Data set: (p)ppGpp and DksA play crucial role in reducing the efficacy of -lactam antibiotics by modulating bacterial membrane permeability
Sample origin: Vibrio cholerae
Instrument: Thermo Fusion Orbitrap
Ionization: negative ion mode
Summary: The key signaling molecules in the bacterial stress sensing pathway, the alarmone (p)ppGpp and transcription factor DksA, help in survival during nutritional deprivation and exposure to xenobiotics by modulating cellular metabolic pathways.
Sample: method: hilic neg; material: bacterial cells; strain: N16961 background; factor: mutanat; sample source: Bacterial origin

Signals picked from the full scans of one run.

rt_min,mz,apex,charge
15.49,232.976,5.2e3,-
15.52,115.040,4.3e4,-
15.52,127.001,3.3e4,-
15.52,540.746,6.7e3,-
15.52,408.947,5.3e3,-
15.54,624.746,4.9e3,-
15.57,98.967,5.0e4,-
15.57,408.912,1.4e4,-
15.57,510.934,4.6e3,-
15.60,468.810,1.1e4,-
15.60,127.040,6.5e3,-
15.60,135.031,5.8e3,-
15.63,288.888,1.1e4,-
15.66,127.001,3.3e4,-
15.66,172.958,2.5e4,-
15.69,486.890,4.8e3,-
15.81,75.009,4.5e4,-
15.81,137.035,1.4e4,-
15.81,137.024,9.4e3,-
15.81,223.082,7.2e3,-
15.81,428.857,5.2e3,-
15.84,174.992,3.8e4,-
15.84,127.001,3.4e4,-
15.84,420.721,5.6e3,-
15.87,129.056,4.1e4,-
15.89,98.967,5.2e4,-
15.89,286.890,2.1e4,-
15.89,115.051,4.6e3,-
15.92,202.987,1.3e4,-
15.92,123.009,5.5e3,-
15.92,168.103,5.1e3,-
15.95,400.758,5.0e3,-
15.95,604.783,5.0e3,-
15.95,96.960,4.7e3,-
16.01,116.972,5.5e4,-
16.01,143.021,5.7e3,-
16.01,135.895,4.6e3,-
16.07,98.025,3.3e4,-
16.07,134.944,6.3e3,-
16.07,262.955,4.6e3,-
16.10,205.160,5.9e3,-
16.10,326.111,5.0e3,-
16.10,82.030,4.9e3,-
16.10,648.791,4.8e3,-
16.13,108.902,5.3e4,-
16.13,228.008,6.2e3,-
16.13,223.020,5.2e3,-
16.16,75.009,4.4e4,-
16.16,185.082,8.8e3,-
16.16,184.994,5.2e3,-
16.16,157.051,5.0e3,-
16.19,460.797,7.4e3,-
16.22,346.928,4.7e3,-
16.25,218.006,1.0e4,-
16.28,202.026,9.7e3,-
16.28,230.924,7.0e3,-
16.28,143.978,5.7e3,-
16.31,121.039,6.6e3,-
16.36,322.744,5.7e3,-
16.39,98.967,4.9e4,-
16.39,111.009,5.2e3,-
16.39,588.751,5.1e3,-
16.39,132.030,4.7e3,-
16.48,75.009,5.2e4,-
16.48,157.087,3.6e4,-
16.48,158.082,7.0e3,-
16.51,221.150,5.2e3,-
16.72,250.982,5.2e3,-
16.75,157.087,3.6e4,-
16.78,129.056,3.9e4,-
16.81,234.976,1.4e4,-
16.84,116.972,4.4e4,-
16.84,386.865,9.7e3,-
16.84,336.971,5.1e3,-
16.86,134.047,3.5e4,-
16.86,314.980,1.1e4,-
16.86,490.774,4.8e3,-
16.89,139.051,5.4e3,-
16.92,372.831,5.4e3,-
16.92,136.923,5.0e3,-
16.92,360.933,4.7e3,-
16.95,510.934,4.8e3,-
16.98,129.019,5.4e3,-
16.98,416.841,4.9e3,-
17.01,326.111,5.0e3,-
17.04,116.972,4.6e4,-
17.04,78.959,4.8e3,-
17.04,378.904,4.6e3,-
17.07,115.040,4.5e4,-
17.13,111.045,4.6e3,-
17.16,215.010,8.4e3,-
17.19,482.844,9.5e3,-
17.19,280.888,8.5e3,-
17.19,670.838,4.9e3,-
17.19,558.892,4.8e3,-
17.22,272.913,5.1e3,-
17.24,144.075,5.0e3,-
17.27,116.972,5.0e4,-
17.27,127.001,3.7e4,-
17.27,124.040,1.4e4,-
17.27,180.088,6.4e3,-
17.27,96.960,5.0e3,-
17.30,85.004,8.4e3,-
17.30,624.747,5.8e3,-
17.30,290.936,5.2e3,-
17.30,238.801,4.9e3,-
17.30,158.090,4.9e3,-
17.33,129.056,3.7e4,-
17.33,328.901,9.3e3,-
17.36,354.820,4.8e3,-
17.45,98.967,5.1e4,-
17.45,116.972,4.8e4,-
17.45,115.040,4.2e4,-
17.45,143.071,4.2e4,-
17.45,240.916,8.8e3,-
17.45,382.886,5.4e3,-
17.45,331.000,4.9e3,-
17.48,522.779,5.2e3,-
17.51,176.936,5.6e3,-
17.54,291.027,1.2e4,-
17.54,231.006,7.1e3,-
17.54,240.798,5.5e3,-
17.54,518.698,4.6e3,-
17.57,126.019,5.2e3,-
17.57,336.971,4.8e3,-
17.60,612.796,4.6e3,-
17.66,103.003,6.7e3,-
17.66,87.020,6.1e3,-
17.69,88.004,6.8e3,-
17.72,412.957,8.8e3,-
17.75,201.026,5.1e4,-
17.78,116.972,4.9e4,-
17.78,310.935,2.5e4,-
17.78,362.938,8.2e3,-
17.78,127.015,7.9e3,-
17.81,157.087,3.6e4,-
17.81,127.001,3.4e4,-
17.81,99.020,7.6e3,-
17.83,192.959,1.4e4,-
17.86,134.047,3.3e4,-
17.86,132.982,1.3e4,-
17.86,648.791,5.0e3,-
17.86,152.046,4.8e3,-
17.89,141.030,6.3e3,-
17.89,176.981,6.2e3,-
17.89,130.051,6.1e3,-
17.92,150.948,5.4e3,-
17.92,378.865,4.8e3,-
17.92,115.051,4.8e3,-
17.95,114.020,1.7e4,-
17.98,131.071,1.2e4,-
17.98,296.919,5.0e3,-
18.01,173.082,5.7e3,-
18.01,156.067,5.1e3,-
18.04,129.056,4.2e4,-
18.04,134.047,3.9e4,-
18.04,98.025,3.7e4,-
18.10,117.056,1.1e4,-
18.10,134.944,6.7e3,-
18.13,72.993,1.7e4,-
18.16,143.021,5.4e3,-
18.16,102.957,4.8e3,-
18.19,270.216,4.7e3,-
18.22,115.040,4.1e4,-
18.22,221.150,5.2e3,-
18.22,144.075,4.9e3,-
18.22,566.770,4.6e3,-
18.25,352.945,8.8e3,-
18.31,372.831,5.3e3,-
18.33,157.087,3.8e4,-
18.36,220.147,2.8e4,-
18.39,98.967,4.4e4,-
18.39,338.893,6.1e3,-
18.39,111.009,4.8e3,-
18.39,670.838,4.8e3,-
18.39,492.855,4.6e3,-
18.42,167.071,5.6e3,-
18.42,135.031,5.3e3,-
18.42,426.801,4.7e3,-
18.45,127.001,3.1e4,-
18.45,136.941,6.1e3,-
18.48,113.024,1.2e4,-
18.48,115.003,4.8e3,-
18.54,98.025,3.4e4,-
18.57,98.967,4.5e4,-
18.57,254.968,1.9e4,-
18.57,117.019,1.7e4,-
18.57,183.103,6.3e3,-
18.57,129.019,5.3e3,-
18.60,378.886,5.8e3,-
18.63,312.933,6.4e3,-
18.69,108.902,5.4e4,-
18.69,232.979,8.2e3,-
18.69,123.028,8.1e3,-
18.72,98.967,4.9e4,-
18.72,640.720,5.0e3,-
18.75,87.009,1.8e4,-
18.75,168.103,5.1e3,-
18.78,223.020,4.6e3,-
18.81,129.056,3.8e4,-
18.87,360.823,1.2e4,-
18.93,145.087,1.2e4,-
18.93,309.171,4.8e3,-
18.93,158.090,4.7e3,-
18.95,115.040,5.0e4,-
18.95,127.001,3.7e4,-
18.98,143.071,4.1e4,-
18.98,330.898,5.5e3,-
19.01,143.978,5.7e3,-
19.04,75.009,5.8e4,-
19.04,154.947,6.6e3,-
19.07,156.001,9.2e3,-
19.07,99.009,8.7e3,-
19.07,134.944,5.9e3,-
19.07,306.853,5.3e3,-
19.13,98.967,5.4e4,-
19.13,91.003,1.3e4,-
19.16,160.911,2.7e4,-
19.16,172.106,5.4e3,-
19.19,134.047,3.6e4,-
19.22,116.035,1.6e4,-
19.25,129.056,4.0e4,-
19.25,110.025,8.9e3,-
19.25,155.046,5.6e3,-
19.28,136.040,7.7e3,-
19.28,246.872,5.8e3,-
19.31,95.025,1.2e4,-
19.31,164.072,9.7e3,-
19.31,100.004,9.7e3,-
19.31,212.989,8.9e3,-
19.31,277.145,6.7e3,-
19.31,270.208,5.3e3,-
19.34,98.025,4.1e4,-
19.34,143.071,4.0e4,-
19.34,264.961,1.5e4,-
19.34,112.999,7.9e3,-
19.37,309.175,1.5e4,-
19.37,176.843,1.1e4,-
19.37,295.228,8.3e3,-
19.37,129.030,6.0e3,-
19.37,421.227,6.0e3,-
19.40,134.047,3.8e4,-
19.40,134.895,3.5e4,-
19.40,169.877,1.9e4,-
19.40,167.983,1.6e4,-
19.40,229.002,1.1e4,-
19.40,353.201,7.4e3,-
19.40,395.130,6.5e3,-
19.43,293.180,3.3e4,-
19.43,409.146,1.9e4,-
19.43,84.009,1.8e4,-
19.43,271.228,8.8e3,-
19.43,86.025,8.3e3,-
19.46,83.025,4.2e4,-
19.46,241.217,3.2e4,1
19.46,160.911,2.7e4,-
19.46,267.233,1.7e4,-
19.46,423.162,1.5e4,-
19.46,337.206,8.6e3,-
19.46,299.259,8.4e3,-
19.46,135.031,6.1e3,-
19.46,99.020,5.7e3,-
19.46,152.046,4.9e3,-
19.46,324.982,4.9e3,-
19.49,269.249,4.6e4,1
19.49,158.912,3.0e4,-
19.49,224.166,2.4e4,-
19.49,169.875,8.7e3,-
19.49,94.030,5.3e3,-
19.49,72.009,5.2e3,-
19.52,220.971,3.6e4,-
19.52,110.899,3.1e4,-
19.52,222.968,1.4e4,-
19.52,228.005,1.2e4,-
19.52,522.779,4.7e3,-
19.55,234.150,3.3e4,-
19.55,352.213,2.8e4,1
19.55,328.169,1.7e4,-
19.55,311.296,1.3e4,-
19.55,97.041,1.3e4,-
19.55,168.980,1.2e4,-
19.55,132.057,9.6e3,-
19.55,221.155,9.1e3,-
19.55,108.020,8.2e3,-
19.55,148.061,8.0e3,-
19.55,202.960,7.8e3,-
19.55,82.030,7.8e3,-
19.55,436.871,7.7e3,-
19.55,235.122,7.0e3,-
19.55,292.192,5.8e3,-
19.55,123.020,5.6e3,-
19.55,124.051,5.4e3,-
19.55,167.119,4.9e3,-
19.55,211.134,4.8e3,-
19.57,109.041,3.3e4,-
19.57,91.030,2.2e4,-
19.57,118.041,1.1e4,-
19.57,337.311,1.1e4,-
19.57,171.068,1.1e4,-
19.57,92.025,1.0e4,-
19.57,134.036,9.1e3,-
19.57,107.025,8.7e3,-
19.57,148.052,8.0e3,-
19.57,330.166,7.5e3,-
19.57,534.848,7.1e3,-
19.57,130.041,6.6e3,-
19.57,178.062,5.7e3,-
19.57,114.936,5.7e3,-
19.57,169.062,5.0e3,-
19.60,157.052,1.1e4,-
19.60,460.915,8.5e3,-
19.60,110.036,8.1e3,-
19.60,206.155,7.4e3,-
19.60,134.944,6.5e3,-
19.60,144.057,6.0e3,-
19.60,139.051,6.0e3,-
19.60,438.868,4.8e3,-
19.63,467.244,2.0e4,-
19.63,244.961,1.0e4,-
19.63,122.036,9.3e3,-
19.63,148.026,8.8e3,-
19.63,136.051,8.4e3,-
19.63,105.046,7.4e3,-
19.63,144.045,5.6e3,-
19.63,221.971,5.1e3,-
19.63,173.957,4.8e3,-
19.66,179.038,3.6e4,-
19.66,172.063,1.2e4,-
19.66,414.359,1.0e4,-
19.66,194.906,7.5e3,-
19.66,344.931,7.1e3,-
19.66,384.884,6.7e3,-
19.66,121.041,6.1e3,-
19.66,566.770,5.6e3,-
19.66,251.148,5.3e3,-
19.66,444.941,5.2e3,-
19.69,106.041,3.6e4,-
19.69,123.902,2.1e4,-
19.69,346.928,1.2e4,-
19.69,382.886,1.2e4,-
19.69,348.925,1.0e4,-
19.69,408.947,8.6e3,-
19.69,123.056,8.3e3,-
19.69,120.057,8.0e3,-
19.69,416.848,5.9e3,-
19.69,378.892,5.8e3,-
19.69,394.905,5.5e3,-
19.69,440.910,5.5e3,-
19.69,414.850,5.1e3,-
19.72,272.856,2.1e4,-
19.72,420.965,6.2e3,-
19.72,622.749,5.5e3,-
19.72,99.045,4.6e3,-
19.75,167.877,2.2e4,-
19.75,125.900,8.8e3,-
19.75,164.021,8.0e3,-
19.75,409.311,7.3e3,-
19.75,125.899,5.2e3,-
19.78,459.327,1.9e4,1
19.78,136.991,6.8e3,-
19.78,519.348,6.0e3,-
19.81,375.276,6.3e3,-
19.81,158.127,5.0e3,-
19.84,270.859,4.4e4,-
19.84,236.919,1.8e4,-
19.87,458.800,7.3e3,-
19.90,368.836,3.0e4,-
19.90,466.813,1.5e4,-
19.90,542.743,9.4e3,-
19.90,372.831,5.3e3,-
19.90,378.886,5.1e3,-
19.90,484.842,4.9e3,-
19.93,522.779,7.0e3,-
19.93,582.735,5.3e3,-
19.93,248.869,5.0e3,-
19.93,133.950,4.6e3,-
19.96,171.068,6.4e3,-
19.96,434.813,5.2e3,-
19.96,514.818,5.0e3,-
19.99,196.994,1.5e4,-
19.99,448.847,9.5e3,-
19.99,336.837,6.4e3,-
19.99,214.871,6.2e3,-
19.99,189.089,5.8e3,-
19.99,542.660,5.3e3,-
19.99,370.891,4.8e3,-
20.02,116.972,5.0e4,-
20.02,252.893,3.2e4,-
20.02,444.823,5.9e3,-
20.02,326.111,5.6e3,-
20.02,564.707,5.5e3,-
20.02,238.917,4.8e3,-
20.02,238.911,4.8e3,-
20.02,412.826,4.7e3,-
20.05,378.228,6.3e3,-
20.08,264.843,8.6e3,-
20.08,490.774,7.5e3,-
20.08,604.726,6.9e3,-
20.08,568.767,5.6e3,-
20.08,624.746,5.2e3,-
